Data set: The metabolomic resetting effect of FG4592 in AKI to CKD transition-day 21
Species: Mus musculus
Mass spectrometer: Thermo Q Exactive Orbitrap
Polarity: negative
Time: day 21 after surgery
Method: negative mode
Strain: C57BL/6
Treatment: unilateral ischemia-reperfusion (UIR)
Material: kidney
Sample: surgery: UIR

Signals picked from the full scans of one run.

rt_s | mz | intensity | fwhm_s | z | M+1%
170 | 114.987 | 4.2e4 | 46 | - | -
171 | 130.982 | 6.6e5 | 7 | - | -
171 | 160.975 | 4.4e5 | 3 | - | -
171 | 144.065 | 3.4e5 | 4 | - | -
172 | 118.050 | 3.3e5 | 10 | - | -
172 | 126.030 | 1.3e5 | 10 | - | -
172 | 102.987 | 3.4e4 | 42 | - | -
172 | 316.890 | 3.0e4 | 13 | - | -
172 | 245.013 | 3.1e5 | 8 | 1 | 12
172 | 310.097 | 1.2e5 | 4 | 1 | 14
173 | 208.934 | 1.1e5 | 9 | - | -
173 | 220.065 | 3.3e4 | 3 | - | -
173 | 292.141 | 3.6e5 | 14 | 1 | 15
173 | 274.094 | 1.2e5 | 18 | - | -
173 | 202.108 | 1.2e5 | 16 | - | -
173 | 249.981 | 5.5e4 | 3 | - | -
173 | 279.992 | 4.9e4 | 3 | - | -
173 | 210.931 | 4.5e4 | 11 | - | -
174 | 152.028 | 5.9e5 | 3 | - | -
174 | 294.048 | 2.0e5 | 4 | 1 | 19
174 | 236.002 | 9.9e4 | 4 | - | -
174 | 248.054 | 6.8e4 | 4 | - | -
174 | 342.088 | 3.6e4 | 17 | - | -
174 | 174.022 | 3.2e4 | 10 | - | -
174 | 160.975 | 4.2e5 | 3 | - | -
174 | 147.029 | 1.2e5 | 6 | - | -
174 | 119.049 | 3.3e4 | 6 | - | -
174 | 397.046 | 3.0e4 | 5 | - | -
174 | 429.116 | 2.9e4 | 3 | - | -
175 | 124.039 | 3.0e5 | 5 | - | -
175 | 121.028 | 3.0e5 | 6 | - | -
175 | 136.039 | 8.6e4 | 86 | - | -
175 | 236.984 | 6.9e4 | 8 | - | -
175 | 240.871 | 3.5e4 | 48 | - | -
175 | 223.076 | 3.3e4 | 2 | - | -
175 | 191.019 | 3.2e4 | 9 | - | -
176 | 144.065 | 5.0e5 | 5 | 1 | 8
176 | 214.021 | 1.5e5 | 9 | - | -
177 | 159.981 | 7.5e4 | 86 | - | -
178 | 234.987 | 2.2e5 | 8 | - | -
178 | 325.042 | 1.2e5 | 4 | - | -
178 | 219.014 | 5.1e4 | 9 | - | -
178 | 248.957 | 4.0e4 | 6 | - | -
178 | 135.024 | 3.6e4 | 8 | - | -
178 | 152.022 | 4.2e5 | 5 | 1 | 5
178 | 265.007 | 2.6e5 | 5 | 1 | 16
178 | 303.060 | 2.4e5 | 5 | 1 | 15
178 | 166.050 | 1.2e5 | 30 | - | -
178 | 251.951 | 7.8e4 | 5 | - | -
178 | 350.096 | 4.2e4 | 4 | - | -
178 | 108.018 | 3.2e4 | 5 | - | -
179 | 136.027 | 1.4e5 | 3 | - | -
179 | 280.984 | 4.3e4 | 4 | - | -
179 | 122.023 | 5.0e5 | 43 | - | -
179 | 145.049 | 4.4e5 | 5 | - | -
179 | 160.975 | 4.2e5 | 8 | - | -
179 | 370.137 | 6.6e4 | 5 | - | -
179 | 165.018 | 6.1e4 | 181 | - | -
180 | 116.070 | 6.1e5 | 3 | - | -
180 | 130.982 | 6.0e5 | 8 | 1 | 16
180 | 87.007 | 4.4e5 | 21 | - | -
180 | 161.044 | 4.0e5 | 65 | - | -
180 | 130.050 | 2.5e5 | 34 | - | -
180 | 129.054 | 2.4e5 | 126 | - | -
180 | 131.034 | 2.2e5 | 7 | - | -
180 | 318.029 | 8.8e4 | 8 | 1 | 12
180 | 135.024 | 6.6e4 | 3 | - | -
180 | 254.080 | 6.2e4 | 4 | - | -
180 | 260.046 | 3.7e4 | 5 | - | -
180 | 309.047 | 3.0e4 | 4 | - | -
180 | 153.054 | 3.0e4 | 9 | - | -
180 | 121.028 | 2.9e5 | 70 | - | -
180 | 88.039 | 1.3e5 | 33 | - | -
180 | 126.030 | 1.2e5 | 23 | - | -
180 | 281.099 | 6.1e4 | 5 | - | -
180 | 186.022 | 3.6e4 | 6 | - | -
181 | 115.919 | 2.6e5 | 8 | - | -
181 | 129.018 | 1.9e5 | 10 | 1 | 5
181 | 104.042 | 1.0e5 | 43 | - | -
181 | 203.005 | 8.7e4 | 5 | - | -
181 | 187.108 | 5.5e4 | 10 | - | -
181 | 175.024 | 4.2e4 | 34 | - | -
181 | 146.081 | 4.0e4 | 11 | - | -
181 | 275.024 | 4.0e4 | 9 | - | -
181 | 448.082 | 3.4e4 | 4 | - | -
181 | 181.036 | 3.1e4 | 4 | - | -
181 | 322.077 | 3.0e4 | 5 | - | -
182 | 244.068 | 4.0e5 | 5 | 1 | 13
182 | 234.956 | 3.3e5 | 4 | - | -
182 | 171.007 | 1.1e5 | 4 | - | -
182 | 249.012 | 7.6e4 | 4 | - | -
182 | 150.041 | 6.5e4 | 4 | - | -
182 | 316.999 | 6.5e4 | 5 | - | -
182 | 206.045 | 5.4e4 | 16 | - | -
182 | 203.018 | 5.3e4 | 5 | - | -
182 | 230.012 | 4.4e4 | 8 | - | -
182 | 362.992 | 3.4e4 | 4 | - | -
182 | 173.004 | 4.4e4 | 3 | - | -
182 | 211.082 | 3.6e4 | 4 | - | -
183 | 124.039 | 2.9e5 | 7 | - | -
183 | 91.002 | 1.4e5 | 12 | - | -
183 | 476.094 | 6.2e4 | 9 | - | -
183 | 95.024 | 3.9e4 | 6 | - | -
183 | 210.931 | 4.5e4 | 6 | - | -
184 | 142.050 | 2.8e5 | 16 | - | -
184 | 118.050 | 2.5e5 | 5 | - | -
184 | 148.951 | 3.4e4 | 6 | - | -
185 | 145.049 | 4.2e5 | 6 | - | -
185 | 160.975 | 4.2e5 | 3 | - | -
186 | 117.018 | 2.4e5 | 18 | - | -
186 | 188.092 | 5.1e4 | 12 | - | -
186 | 130.982 | 6.3e5 | 8 | - | -
187 | 124.039 | 3.0e5 | 2 | - | -
187 | 137.023 | 2.3e5 | 6 | - | -
187 | 192.911 | 1.7e5 | 115 | - | -
187 | 131.034 | 2.0e5 | 8 | - | -
187 | 129.018 | 1.5e5 | 2 | - | -
187 | 143.914 | 1.4e5 | 60 | - | -
187 | 96.968 | 1.4e5 | 25 | - | -
187 | 88.039 | 1.0e5 | 9 | - | -
187 | 240.871 | 3.3e4 | 60 | - | -
188 | 145.049 | 3.7e5 | 2 | - | -
189 | 87.007 | 4.1e5 | 2 | - | -
189 | 313.026 | 3.9e4 | 14 | - | -
189 | 135.893 | 1.2e5 | 26 | - | -
190 | 145.049 | 3.6e5 | 4 | - | -
190 | 124.039 | 2.8e5 | 3 | - | -
190 | 129.018 | 1.5e5 | 3 | - | -
191 | 130.982 | 5.8e5 | 2 | - | -
191 | 366.999 | 3.9e4 | 16 | - | -
191 | 227.067 | 2.2e5 | 15 | - | -
191 | 311.029 | 9.9e4 | 13 | - | -
191 | 262.130 | 4.8e4 | 14 | - | -
191 | 118.050 | 2.5e5 | 3 | - | -
191 | 137.023 | 2.4e5 | 2 | - | -
191 | 335.061 | 4.2e4 | 18 | - | -
192 | 290.064 | 4.5e4 | 15 | - | -
192 | 118.050 | 2.6e5 | 15 | - | -
192 | 104.034 | 2.2e5 | 6 | - | -
192 | 116.034 | 2.1e5 | 2 | - | -
192 | 273.073 | 1.7e5 | 15 | - | -
193 | 263.044 | 2.1e5 | 16 | 1 | 12
193 | 82.953 | 2.0e5 | 67 | - | -
193 | 151.025 | 5.1e5 | 2 | - | -
193 | 124.039 | 3.0e5 | 48 | - | -
193 | 130.982 | 5.7e5 | 13 | - | -
193 | 112.984 | 4.5e5 | 7 | - | -
193 | 351.035 | 7.7e4 | 15 | - | -
193 | 87.007 | 4.2e5 | 6 | - | -
193 | 156.065 | 1.1e5 | 18 | - | -
193 | 303.051 | 8.5e4 | 17 | - | -
194 | 116.034 | 2.3e5 | 4 | - | -
194 | 82.953 | 2.0e5 | 4 | - | -
195 | 101.023 | 8.2e5 | 2 | - | -
195 | 151.025 | 4.6e5 | 2 | - | -
195 | 112.984 | 4.3e5 | 2 | - | -
195 | 381.054 | 6.9e4 | 17 | - | -
195 | 269.079 | 3.5e4 | 11 | - | -
195 | 330.070 | 4.5e4 | 19 | - | -
195 | 201.124 | 1.7e5 | 5 | 1 | 11
195 | 268.071 | 4.0e4 | 14 | - | -
196 | 261.146 | 2.5e5 | 4 | 1 | 13
196 | 129.018 | 1.6e5 | 7 | - | -
196 | 205.035 | 5.3e4 | 9 | - | -
196 | 116.070 | 5.3e5 | 9 | - | -
196 | 137.023 | 2.4e5 | 8 | - | -
196 | 131.034 | 2.1e5 | 4 | - | -
196 | 248.023 | 1.4e5 | 9 | 1 | 10
197 | 87.007 | 3.9e5 | 2 | - | -
197 | 104.034 | 1.8e5 | 7 | - | -
197 | 196.909 | 5.0e4 | 82 | - | -
197 | 274.881 | 3.9e4 | 15 | - | -
198 | 116.034 | 2.1e5 | 32 | 1 | 6
198 | 145.049 | 3.4e5 | 5 | - | -
198 | 117.018 | 2.3e5 | 4 | - | -
198 | 129.018 | 1.7e5 | 2 | - | -
199 | 130.050 | 2.2e5 | 15 | - | -
200 | 342.120 | 8.8e4 | 6 | 1 | 20
200 | 258.135 | 3.1e4 | 11 | - | -
201 | 180.102 | 1.5e5 | 6 | - | -
201 | 230.095 | 3.9e4 | 6 | - | -
201 | 258.917 | 3.3e4 | 20 | - | -
201 | 176.038 | 1.2e5 | 9 | - | -
202 | 116.070 | 5.3e5 | 2 | - | -
202 | 160.975 | 3.8e5 | 10 | - | -
202 | 256.920 | 6.7e4 | 98 | - | -
202 | 145.049 | 3.3e5 | 5 | - | -
202 | 117.018 | 2.2e5 | 3 | - | -
203 | 137.023 | 2.3e5 | 7 | - | -
203 | 126.029 | 9.0e4 | 2 | - | -
203 | 190.054 | 3.5e4 | 11 | - | -
203 | 116.070 | 4.9e5 | 2 | - | -
204 | 82.953 | 2.2e5 | 9 | - | -
204 | 273.960 | 3.5e4 | 54 | - | -
204 | 174.022 | 2.9e4 | 14 | - | -
204 | 145.049 | 3.2e5 | 6 | - | -
205 | 116.070 | 4.8e5 | 5 | - | -
206 | 101.023 | 8.1e5 | 6 | - | -
206 | 244.964 | 3.3e4 | 27 | - | -
208 | 203.997 | 3.6e4 | 11 | - | -
209 | 117.018 | 2.2e5 | 6 | - | -
209 | 119.035 | 7.2e4 | 10 | - | -
209 | 130.050 | 2.1e5 | 6 | - | -
210 | 116.070 | 5.5e5 | 4 | - | -
210 | 112.984 | 4.4e5 | 18 | - | -
210 | 160.975 | 3.6e5 | 5 | - | -
210 | 145.049 | 3.2e5 | 6 | - | -
210 | 144.065 | 1.8e5 | 14 | - | -
210 | 104.034 | 1.8e5 | 8 | - | -
210 | 342.988 | 1.4e5 | 5 | 1 | 16
210 | 84.950 | 9.7e4 | 120 | - | -
210 | 279.996 | 5.4e4 | 15 | - | -
210 | 190.054 | 4.5e4 | 14 | - | -
210 | 357.043 | 4.4e4 | 5 | - | -
210 | 94.979 | 3.3e4 | 33 | - | -
211 | 147.029 | 1.2e5 | 9 | - | -
211 | 289.068 | 8.1e5 | 5 | 1 | 10
211 | 306.058 | 5.0e5 | 5 | 1 | 9
211 | 118.050 | 2.4e5 | 11 | - | -
211 | 117.018 | 2.3e5 | 2 | - | -
211 | 82.953 | 2.0e5 | 48 | - | -
211 | 360.999 | 1.8e5 | 4 | 1 | 16
211 | 126.030 | 1.0e5 | 8 | - | -
211 | 180.015 | 6.6e4 | 5 | - | -
211 | 173.986 | 2.9e4 | 16 | - | -
211 | 87.007 | 4.1e5 | 2 | - | -
211 | 142.050 | 2.7e5 | 29 | 1 | 8
211 | 130.050 | 2.1e5 | 6 | - | -
211 | 117.927 | 1.6e5 | 47 | 1 | 11
211 | 96.968 | 1.1e5 | 5 | - | -
212 | 200.056 | 5.1e4 | 6 | - | -
212 | 325.985 | 3.6e4 | 5 | - | -
212 | 282.085 | 5.3e5 | 18 | 1 | 11
212 | 130.982 | 5.2e5 | 3 | - | -
212 | 144.065 | 1.9e5 | 2 | - | -
212 | 134.046 | 3.5e5 | 14 | - | -
212 | 137.023 | 2.5e5 | 6 | - | -
212 | 125.023 | 7.5e4 | 119 | - | -
213 | 126.030 | 1.1e5 | 31 | - | -
213 | 104.034 | 1.7e5 | 4 | - | -
214 | 151.025 | 3.1e5 | 4 | - | -
215 | 129.018 | 1.5e5 | 6 | - | -
215 | 259.130 | 6.2e4 | 8 | - | -
216 | 104.034 | 1.9e5 | 2 | - | -
216 | 150.041 | 3.1e4 | 2 | - | -
217 | 131.034 | 2.0e5 | 13 | - | -
217 | 160.975 | 3.4e5 | 20 | - | -
218 | 147.029 | 1.2e5 | 9 | - | -
218 | 151.025 | 2.9e5 | 12 | - | -
218 | 130.050 | 2.0e5 | 1 | - | -
218 | 127.014 | 1.4e5 | 15 | - | -
218 | 117.927 | 1.4e5 | 31 | - | -
218 | 273.884 | 8.1e4 | 81 | - | -
218 | 225.017 | 3.7e4 | 16 | - | -
218 | 258.917 | 3.1e4 | 46 | - | -
218 | 137.023 | 2.3e5 | 2 | - | -
219 | 334.897 | 3.0e4 | 55 | - | -
219 | 144.065 | 1.9e5 | 11 | - | -
219 | 194.045 | 5.6e4 | 9 | - | -
219 | 360.072 | 5.2e4 | 31 | - | -
219 | 130.982 | 5.1e5 | 4 | - | -
219 | 104.034 | 1.8e5 | 7 | - | -
219 | 90.026 | 1.0e5 | 7 | - | -
220 | 116.070 | 4.7e5 | 6 | - | -
220 | 272.884 | 3.3e5 | 116 | - | -
220 | 134.046 | 3.3e5 | 5 | - | -
220 | 274.957 | 3.7e4 | 71 | - | -
222 | 145.049 | 3.1e5 | 10 | - | -
222 | 130.982 | 4.7e5 | 2 | - | -
222 | 118.050 | 2.2e5 | 7 | - | -
222 | 131.089 | 9.7e4 | 23 | - | -
223 | 134.046 | 3.3e5 | 2 | - | -
225 | 130.982 | 4.6e5 | 2 | - | -
226 | 340.104 | 4.0e4 | 11 | - | -
226 | 188.092 | 3.4e4 | 14 | - | -
226 | 134.046 | 3.9e5 | 3 | - | -
228 | 104.034 | 1.8e5 | 9 | - | -
228 | 292.141 | 1.7e5 | 6 | 1 | 19
229 | 116.070 | 4.8e5 | 6 | - | -
229 | 112.984 | 4.5e5 | 17 | - | -
229 | 87.007 | 4.0e5 | 4 | - | -
229 | 145.049 | 3.0e5 | 8 | - | -
229 | 130.982 | 4.7e5 | 7 | - | -
229 | 122.023 | 4.6e5 | 45 | - | -
229 | 137.023 | 2.5e5 | 12 | - | -
229 | 202.108 | 5.1e4 | 8 | - | -
229 | 187.108 | 3.6e4 | 20 | - | -
230 | 134.894 | 6.7e5 | 2 | - | -
230 | 116.070 | 4.8e5 | 2 | - | -
230 | 130.050 | 2.0e5 | 3 | - | -
230 | 134.046 | 4.8e5 | 4 | - | -
231 | 117.018 | 2.2e5 | 2 | - | -
231 | 144.065 | 1.8e5 | 10 | - | -
232 | 134.046 | 5.3e5 | 2 | - | -
232 | 216.853 | 3.8e4 | 66 | - | -
234 | 87.007 | 4.4e5 | 8 | - | -
234 | 151.025 | 2.8e5 | 8 | - | -
234 | 118.050 | 2.2e5 | 11 | - | -
234 | 116.034 | 2.1e5 | 8 | - | -
234 | 130.050 | 2.1e5 | 6 | - | -
234 | 129.018 | 1.6e5 | 12 | - | -
234 | 134.046 | 5.8e5 | 2 | - | -
235 | 137.023 | 2.2e5 | 3 | - | -
236 | 137.023 | 2.3e5 | 2 | - | -
236 | 116.070 | 4.6e5 | 6 | - | -
236 | 206.012 | 3.1e4 | 12 | - | -
236 | 104.034 | 1.7e5 | 3 | - | -
236 | 144.065 | 1.7e5 | 2 | - | -
236 | 147.029 | 1.2e5 | 7 | - | -
237 | 134.046 | 6.2e5 | 3 | - | -
237 | 137.023 | 2.4e5 | 3 | - | -
237 | 116.034 | 1.9e5 | 3 | - | -
237 | 142.050 | 2.5e5 | 23 | - | -
238 | 134.893 | 7.3e5 | 2 | - | -
238 | 129.018 | 1.3e5 | 1 | - | -
238 | 293.115 | 3.4e4 | 29 | - | -
238 | 130.982 | 4.5e5 | 4 | - | -
238 | 160.975 | 3.1e5 | 7 | - | -
238 | 151.025 | 2.6e5 | 3 | - | -
238 | 125.034 | 1.8e5 | 61 | - | -
238 | 288.937 | 7.7e4 | 115 | - | -
239 | 101.023 | 7.9e5 | 4 | - | -
239 | 134.046 | 6.5e5 | 1 | - | -
239 | 145.049 | 2.8e5 | 6 | - | -
239 | 118.050 | 2.2e5 | 2 | 1 | 7
239 | 130.050 | 2.1e5 | 6 | - | -
239 | 134.893 | 6.9e5 | 11 | - | -
239 | 129.018 | 1.5e5 | 46 | - | -
239 | 147.029 | 1.1e5 | 5 | - | -
240 | 145.049 | 2.8e5 | 9 | - | -
241 | 118.050 | 2.1e5 | 6 | - | -
242 | 137.023 | 2.1e5 | 2 | - | -
242 | 151.025 | 2.5e5 | 4 | - | -
243 | 129.037 | 1.2e5 | 10 | - | -
243 | 134.894 | 5.4e5 | 3 | - | -
244 | 161.044 | 3.4e5 | 4 | - | -
244 | 144.065 | 1.7e5 | 6 | - | -
244 | 137.023 | 2.3e5 | 2 | - | -
244 | 202.108 | 8.6e4 | 9 | - | -
245 | 116.070 | 4.3e5 | 3 | - | -
246 | 292.141 | 2.7e5 | 8 | 1 | 13
246 | 118.050 | 1.8e5 | 2 | - | -
246 | 131.070 | 8.3e4 | 263 | - | -
247 | 130.982 | 4.2e5 | 7 | - | -
247 | 137.023 | 2.3e5 | 3 | - | -
247 | 119.033 | 7.1e4 | 2 | - | -
247 | 116.070 | 4.3e5 | 2 | - | -
247 | 160.975 | 2.9e5 | 3 | - | -
248 | 151.025 | 2.7e5 | 25 | - | -
248 | 117.927 | 1.1e5 | 14 | 1 | 10
248 | 112.984 | 4.2e5 | 12 | 1 | 3
249 | 116.070 | 4.1e5 | 3 | - | -
250 | 131.034 | 1.9e5 | 22 | - | -
250 | 137.023 | 2.4e5 | 3 | - | -
250 | 144.065 | 1.6e5 | 4 | - | -
251 | 101.023 | 8.2e5 | 21 | - | -
251 | 119.033 | 8.3e4 | 12 | - | -
251 | 145.049 | 2.5e5 | 3 | - | -
252 | 117.018 | 2.2e5 | 6 | 1 | 7
252 | 112.984 | 4.0e5 | 2 | - | -
252 | 91.002 | 1.4e5 | 26 | - | -
253 | 130.050 | 2.0e5 | 5 | - | -
253 | 126.030 | 1.0e5 | 39 | - | -
253 | 137.023 | 2.2e5 | 3 | - | -
253 | 116.070 | 4.0e5 | 5 | - | -
254 | 173.986 | 4.1e4 | 15 | - | -
255 | 350.861 | 3.4e4 | 68 | - | -
255 | 130.982 | 3.9e5 | 8 | - | -
255 | 134.046 | 3.4e5 | 8 | - | -
255 | 130.050 | 1.9e5 | 2 | - | -
255 | 144.065 | 1.7e5 | 3 | - | -
256 | 146.960 | 1.1e5 | 109 | - | -
257 | 130.050 | 2.0e5 | 2 | - | -
257 | 104.034 | 1.6e5 | 3 | - | -
258 | 112.984 | 4.1e5 | 11 | - | -
258 | 160.975 | 2.7e5 | 5 | - | -
258 | 117.018 | 2.3e5 | 3 | - | -
258 | 262.130 | 3.7e4 | 7 | - | -
258 | 116.927 | 8.2e5 | 2 | - | -
258 | 279.996 | 6.4e4 | 15 | - | -
259 | 116.070 | 4.1e5 | 3 | - | -
259 | 117.018 | 2.1e5 | 2 | - | -
260 | 118.050 | 2.1e5 | 17 | - | -
260 | 117.927 | 1.0e5 | 8 | - | -
261 | 130.982 | 3.7e5 | 4 | - | -
261 | 134.046 | 3.3e5 | 4 | - | -
261 | 117.018 | 2.5e5 | 2 | - | -
261 | 137.023 | 2.4e5 | 9 | - | -
261 | 131.034 | 1.9e5 | 5 | - | -
261 | 144.065 | 1.7e5 | 3 | - | -
262 | 104.034 | 1.6e5 | 4 | - | -
263 | 237.091 | 6.7e4 | 12 | - | -
263 | 116.070 | 4.1e5 | 3 | - | -
264 | 134.046 | 3.5e5 | 2 | - | -
264 | 116.034 | 2.1e5 | 82 | - | -
264 | 104.034 | 1.7e5 | 3 | - | -
264 | 134.893 | 5.9e5 | 2 | - | -
264 | 145.049 | 2.7e5 | 96 | - | -
265 | 117.018 | 2.2e5 | 3 | - | -
265 | 112.984 | 3.9e5 | 1 | - | -
